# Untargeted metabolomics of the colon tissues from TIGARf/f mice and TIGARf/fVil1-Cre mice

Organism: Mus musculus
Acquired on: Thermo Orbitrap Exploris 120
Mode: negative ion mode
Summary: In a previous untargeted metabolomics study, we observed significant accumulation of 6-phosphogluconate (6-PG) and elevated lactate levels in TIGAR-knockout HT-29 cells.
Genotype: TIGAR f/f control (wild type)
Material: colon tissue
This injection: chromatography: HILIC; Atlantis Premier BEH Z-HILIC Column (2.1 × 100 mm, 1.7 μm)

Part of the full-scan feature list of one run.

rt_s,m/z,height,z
269,175.0247,5.4e8,-
269,115.0037,1.2e8,1
269,71.0139,1.9e7,-
269,87.0087,1.7e7,-
269,177.0290,7.6e6,1
269,101.0244,4.3e6,-
269,88.0404,4.2e6,1
269,245.0432,2.1e7,1
269,359.0422,3.7e6,1
270,115.0037,7.3e7,-
270,127.0513,1.1e7,1
270,177.0295,3.9e6,-
271,145.0619,5.4e7,1
271,313.1130,1.3e7,1
272,127.0514,1.2e7,-
272,230.0394,6.2e6,1
272,74.0247,4.1e6,-
274,179.0561,6.2e6,1
274,325.1141,4.1e6,1
275,165.0404,2.6e7,1
275,195.0510,5.7e6,1
275,154.0622,6.1e6,-
275,179.0561,5.9e6,-
276,129.0194,3.7e6,-
276,113.0357,8.8e6,1
276,114.0197,3.9e6,-
276,285.0817,3.7e6,1
276,104.0353,2.2e7,-
276,131.0462,1.9e7,1
276,830.3222,5.6e6,1
277,316.1167,6.6e7,1
277,242.0799,2.1e8,1
277,74.0247,1.1e7,1
277,573.2195,1.0e7,1
277,258.0707,1.0e7,1
277,388.1485,4.3e6,1
277,104.0353,2.8e7,-
277,361.1375,7.4e6,-
278,74.0247,1.3e7,-
278,104.0353,3.1e7,1
278,231.0598,1.6e7,1
278,129.0194,4.4e6,-
279,104.0353,2.8e7,1
280,87.0087,6.0e6,-
282,87.0087,1.6e7,-
282,101.0244,6.6e6,-
282,83.0138,4.8e6,-
282,99.0088,8.5e6,-
283,71.0139,6.6e6,1
283,165.0404,5.7e6,-
283,104.0353,5.0e6,-
283,87.0087,3.2e7,1
283,308.0988,1.8e7,1
283,89.0244,5.2e6,-
283,85.0295,7.6e6,1
284,87.0088,3.2e7,-
284,129.0194,3.1e7,1
284,165.0405,4.7e6,-
284,179.0561,1.9e8,1
284,147.0299,3.6e7,-
284,239.0772,2.1e7,1
284,161.0455,2.0e7,1
284,191.0197,1.3e7,1
284,99.0088,1.1e7,1
284,101.0244,1.0e7,-
284,111.0088,9.0e6,1
284,85.0295,8.6e6,1
284,71.0139,7.5e6,-
284,83.0138,6.9e6,-
285,71.0139,7.0e6,-
286,89.0244,4.3e6,-
288,87.0088,3.7e6,-
291,195.0510,5.8e6,1
291,179.0561,5.2e6,-
295,131.0826,3.7e6,-
296,131.0826,5.2e6,1
298,572.0801,7.1e6,1
302,290.0340,9.6e6,1
303,214.0486,1.3e8,1
303,140.0119,3.9e6,-
303,288.1201,1.0e7,1
303,451.0861,5.4e6,1
309,611.2416,4.2e6,1
310,290.0340,5.7e6,1
311,346.0552,1.9e7,1
311,653.1395,4.8e6,1
311,306.0765,2.8e8,1
311,272.0888,1.6e7,1
311,254.0783,5.0e6,1
311,288.0660,7.9e6,1
311,328.0585,6.2e6,1
311,635.1422,4.5e6,1
312,78.9590,1.9e7,-
312,267.0722,5.9e6,1
312,110.9853,7.0e6,-
313,664.1176,4.4e6,1
315,318.0765,4.4e7,1
316,146.0459,1.7e8,-
316,128.0354,3.1e7,-
316,102.0561,2.8e7,-
